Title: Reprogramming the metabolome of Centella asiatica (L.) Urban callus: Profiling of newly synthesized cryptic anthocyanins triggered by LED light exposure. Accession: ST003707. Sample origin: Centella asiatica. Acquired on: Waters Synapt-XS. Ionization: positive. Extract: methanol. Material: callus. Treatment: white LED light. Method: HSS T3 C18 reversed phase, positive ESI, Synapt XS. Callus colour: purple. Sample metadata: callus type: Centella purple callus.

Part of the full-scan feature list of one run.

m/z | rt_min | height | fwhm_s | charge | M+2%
194.132 | 13.82 | 2.9e2 | 6 | - | -
280.118 | 13.82 | 3.1e2 | 2 | - | -
217.127 | 13.82 | 2.8e2 | 1 | - | -
230.161 | 13.83 | 2.6e2 | 3 | - | -
407.287 | 13.85 | 2.5e2 | 2 | - | -
242.300 | 13.85 | 2.2e2 | 3 | - | -
354.312 | 13.86 | 5.2e2 | 14 | 1 | -
342.128 | 13.86 | 2.6e2 | 8 | - | -
407.282 | 13.86 | 2.2e2 | 2 | - | -
280.116 | 13.87 | 3.5e2 | 2 | - | -
158.108 | 13.87 | 2.4e2 | 3 | - | -
230.156 | 13.87 | 2.3e2 | 3 | - | -
207.143 | 13.89 | 2.2e2 | 5 | - | -
284.351 | 13.90 | 3.4e2 | 2 | - | -
612.416 | 13.90 | 2.8e2 | 2 | - | -
612.426 | 13.90 | 2.3e2 | 3 | 1 | -
449.297 | 13.90 | 2.3e2 | 2 | - | -
170.112 | 13.90 | 2.2e2 | 3 | - | -
319.251 | 13.90 | 2.2e2 | 3 | - | -
293.232 | 13.91 | 7.6e2 | 3 | 1 | -
174.141 | 13.91 | 4.7e2 | 9 | - | -
311.245 | 13.91 | 4.1e2 | 3 | - | -
248.188 | 13.91 | 6.2e2 | 33 | - | -
407.289 | 13.91 | 2.7e2 | 1 | - | -
342.133 | 13.92 | 2.5e2 | 2 | - | -
333.224 | 13.92 | 2.8e2 | 1 | - | -
225.153 | 13.92 | 2.7e2 | 3 | - | -
656.453 | 13.92 | 2.6e2 | 3 | 1 | -
449.302 | 13.93 | 2.5e2 | 3 | - | -
217.122 | 13.93 | 2.4e2 | 3 | - | -
700.478 | 13.93 | 2.3e2 | 3 | 1 | -
575.552 | 13.93 | 2.1e2 | 1 | - | -
194.130 | 13.94 | 2.7e2 | 2 | - | -
337.129 | 13.94 | 2.7e2 | 2 | - | -
407.281 | 13.94 | 2.6e2 | 1 | - | -
449.293 | 13.94 | 2.2e2 | 3 | - | -
267.288 | 13.94 | 2.8e2 | 6 | - | -
744.522 | 13.94 | 2.9e2 | 2 | - | -
225.147 | 13.94 | 2.4e2 | 2 | - | -
335.242 | 13.95 | 3.3e2 | 2 | - | -
744.495 | 13.95 | 2.7e2 | 2 | - | -
229.159 | 13.95 | 3.9e2 | 24 | - | -
230.155 | 13.95 | 2.4e2 | 2 | - | -
332.305 | 13.96 | 5.0e2 | 3 | - | -
355.297 | 13.96 | 3.1e2 | 3 | - | -
281.270 | 13.96 | 2.8e2 | 1 | - | -
360.275 | 13.96 | 2.8e2 | 3 | 1 | -
541.303 | 13.97 | 4.7e2 | 1 | - | -
194.133 | 13.97 | 2.7e2 | 2 | - | -
224.146 | 13.97 | 2.8e2 | 1 | - | -
407.277 | 13.98 | 2.3e2 | 2 | - | -
280.120 | 13.98 | 2.6e2 | 5 | - | -
335.247 | 13.98 | 2.6e2 | 3 | - | -
407.283 | 13.99 | 2.7e2 | 3 | - | -
187.139 | 13.99 | 3.2e2 | 2 | - | -
342.128 | 14.00 | 2.5e2 | 4 | - | -
337.262 | 14.00 | 2.7e2 | 4 | - | -
333.232 | 14.03 | 4.0e2 | 3 | - | -
297.263 | 14.03 | 2.3e2 | 4 | - | -
450.338 | 14.03 | 3.0e2 | 2 | - | -
407.289 | 14.03 | 2.7e2 | 4 | - | -
377.347 | 14.03 | 2.6e2 | 2 | - | -
283.285 | 14.03 | 2.8e2 | 8 | - | -
471.278 | 14.04 | 3.0e2 | 4 | - | -
170.111 | 14.04 | 2.3e2 | 7 | - | -
337.299 | 14.05 | 2.6e2 | 3 | - | -
702.440 | 14.05 | 2.9e2 | 2 | 1 | -
421.361 | 14.05 | 2.4e2 | 3 | - | -
407.284 | 14.06 | 3.5e2 | 8 | - | -
206.155 | 14.06 | 2.3e2 | 15 | - | -
355.313 | 14.06 | 3.9e2 | 3 | - | -
230.159 | 14.06 | 3.2e2 | 17 | - | -
242.300 | 14.06 | 3.2e2 | 2 | - | -
471.289 | 14.06 | 2.9e2 | 3 | - | -
158.108 | 14.06 | 2.6e2 | 5 | - | -
337.294 | 14.06 | 2.4e2 | 2 | - | -
194.131 | 14.06 | 2.4e2 | 9 | - | -
174.142 | 14.07 | 3.7e2 | 6 | - | -
225.150 | 14.07 | 2.5e2 | 3 | - | -
342.124 | 14.07 | 2.3e2 | 3 | - | -
563.282 | 14.08 | 3.6e2 | 3 | - | -
465.393 | 14.08 | 2.3e2 | 3 | - | -
354.311 | 14.08 | 5.4e2 | 9 | - | -
431.289 | 14.08 | 2.9e2 | 8 | - | -
557.276 | 14.08 | 2.7e2 | 3 | 1 | -
530.406 | 14.09 | 4.3e2 | 2 | - | -
519.323 | 14.09 | 2.3e2 | 2 | - | -
508.422 | 14.09 | 4.4e2 | 3 | - | -
563.297 | 14.10 | 2.5e2 | 1 | - | -
170.108 | 14.10 | 2.3e2 | 6 | - | -
217.119 | 14.10 | 2.2e2 | 1 | - | -
277.236 | 14.10 | 2.3e2 | 2 | - | -
337.259 | 14.11 | 2.5e2 | 1 | - | -
358.394 | 14.11 | 3.4e2 | 2 | - | -
242.304 | 14.11 | 2.4e2 | 2 | - | -
449.301 | 14.12 | 4.4e2 | 11 | - | -
478.328 | 14.13 | 7.7e2 | 2 | 1 | -
431.290 | 14.14 | 3.3e2 | 8 | - | -
337.299 | 14.14 | 2.6e2 | 5 | - | -
301.093 | 14.14 | 3.1e2 | 4 | - | -
187.141 | 14.17 | 3.8e2 | 33 | - | -
471.286 | 14.17 | 3.2e2 | 10 | 1 | -
283.283 | 14.17 | 2.5e2 | 6 | - | -
199.191 | 14.17 | 2.2e2 | 3 | - | -
342.125 | 14.17 | 2.6e2 | 4 | - | -
319.249 | 14.17 | 2.4e2 | 2 | - | -
293.233 | 14.18 | 2.6e2 | 3 | - | -
371.268 | 14.18 | 2.2e2 | 2 | - | -
267.288 | 14.18 | 2.7e2 | 8 | - | -
471.277 | 14.19 | 3.9e2 | 4 | 1 | -
337.266 | 14.19 | 2.2e2 | 1 | - | -
536.352 | 14.19 | 3.2e2 | 3 | 1 | -
541.303 | 14.19 | 6.4e2 | 2 | 1 | -
407.291 | 14.19 | 2.6e2 | 5 | - | -
248.189 | 14.20 | 5.6e2 | 4 | - | -
225.155 | 14.21 | 2.4e2 | 6 | - | -
337.293 | 14.21 | 2.2e2 | 2 | - | -
297.266 | 14.21 | 2.3e2 | 4 | - | -
224.145 | 14.21 | 3.6e2 | 9 | - | -
280.119 | 14.22 | 2.7e2 | 1 | - | -
337.262 | 14.22 | 2.4e2 | 1 | - | -
217.123 | 14.23 | 2.9e2 | 8 | - | -
194.132 | 14.24 | 2.5e2 | 7 | - | -
342.131 | 14.24 | 2.3e2 | 8 | - | -
319.247 | 14.24 | 2.2e2 | 6 | - | -
225.156 | 14.24 | 2.5e2 | 1 | - | -
280.122 | 14.24 | 3.0e2 | 5 | - | -
542.360 | 14.25 | 2.8e2 | 1 | - | -
283.286 | 14.25 | 2.7e2 | 9 | - | -
575.538 | 14.26 | 2.4e2 | 2 | - | -
280.116 | 14.27 | 2.8e2 | 2 | - | -
407.289 | 14.27 | 2.2e2 | 4 | - | -
575.551 | 14.27 | 2.3e2 | 5 | - | -
225.152 | 14.28 | 2.2e2 | 4 | - | -
229.161 | 14.29 | 3.7e2 | 2 | - | -
537.351 | 14.29 | 2.2e2 | 1 | - | -
478.330 | 14.29 | 3.5e2 | 1 | - | -
267.291 | 14.29 | 2.4e2 | 2 | - | -
199.196 | 14.30 | 3.1e2 | 11 | - | -
281.268 | 14.30 | 2.4e2 | 4 | - | -
355.311 | 14.30 | 2.6e2 | 8 | - | -
174.141 | 14.31 | 3.8e2 | 16 | - | -
471.283 | 14.31 | 2.5e2 | 3 | - | -
355.323 | 14.32 | 2.2e2 | 2 | - | -
430.422 | 14.32 | 6.3e2 | 3 | 1 | -
230.159 | 14.32 | 3.1e2 | 13 | - | -
297.265 | 14.32 | 2.7e2 | 6 | - | -
158.109 | 14.32 | 2.2e2 | 6 | - | -
207.140 | 14.32 | 2.2e2 | 10 | - | -
230.154 | 14.34 | 2.9e2 | 2 | - | -
342.133 | 14.34 | 2.8e2 | 2 | - | -
242.304 | 14.34 | 2.8e2 | 7 | - | -
293.233 | 14.34 | 5.4e2 | 3 | 1 | -
311.245 | 14.35 | 4.0e2 | 3 | 1 | -
267.285 | 14.35 | 3.0e2 | 5 | - | -
241.198 | 14.37 | 3.7e2 | 3 | - | -
280.118 | 14.37 | 3.6e2 | 8 | - | -
224.145 | 14.37 | 3.2e2 | 7 | - | -
267.289 | 14.37 | 3.1e2 | 9 | - | -
342.126 | 14.37 | 2.7e2 | 9 | - | -
158.108 | 14.37 | 2.5e2 | 5 | - | -
206.156 | 14.37 | 2.3e2 | 8 | - | -
229.159 | 14.37 | 4.5e2 | 7 | - | -
170.113 | 14.40 | 2.3e2 | 2 | - | -
199.194 | 14.40 | 2.4e2 | 5 | - | -
452.355 | 14.40 | 2.3e2 | 2 | - | -
217.121 | 14.41 | 2.4e2 | 7 | - | -
281.269 | 14.42 | 2.7e2 | 8 | - | -
337.262 | 14.42 | 2.3e2 | 6 | - | -
293.233 | 14.42 | 6.5e2 | 2 | - | -
399.390 | 14.42 | 5.9e2 | 3 | 1 | -
242.305 | 14.42 | 2.5e2 | 5 | - | -
207.140 | 14.43 | 2.7e2 | 3 | - | -
315.213 | 14.43 | 2.6e2 | 3 | - | -
230.155 | 14.43 | 2.8e2 | 1 | - | -
225.152 | 14.44 | 3.0e2 | 1 | - | -
542.360 | 14.44 | 2.6e2 | 3 | - | -
538.365 | 14.44 | 7.7e2 | 2 | 1 | -
565.295 | 14.45 | 2.3e2 | 2 | - | -
199.198 | 14.46 | 2.6e2 | 5 | - | -
174.141 | 14.48 | 3.7e2 | 10 | - | -
319.244 | 14.48 | 2.3e2 | 2 | - | -
225.156 | 14.48 | 2.3e2 | 2 | - | -
439.287 | 14.48 | 7.6e2 | 2 | 1 | -
399.253 | 14.49 | 2.5e2 | 2 | - | -
327.101 | 14.49 | 5.0e2 | 2 | - | -
242.302 | 14.49 | 2.8e2 | 4 | - | -
283.282 | 14.50 | 2.2e2 | 9 | - | -
230.159 | 14.51 | 4.0e2 | 11 | - | -
319.250 | 14.52 | 2.7e2 | 5 | - | -
242.305 | 14.53 | 2.7e2 | 2 | - | -
170.110 | 14.53 | 2.8e2 | 11 | - | -
248.188 | 14.54 | 6.3e2 | 20 | - | -
194.133 | 14.54 | 2.5e2 | 7 | - | -
224.146 | 14.54 | 3.0e2 | 9 | - | -
199.195 | 14.54 | 2.6e2 | 3 | - | -
206.157 | 14.54 | 2.4e2 | 7 | - | -
281.266 | 14.55 | 2.2e2 | 4 | - | -
229.159 | 14.56 | 3.8e2 | 11 | - | -
360.273 | 14.56 | 2.2e2 | 8 | - | -
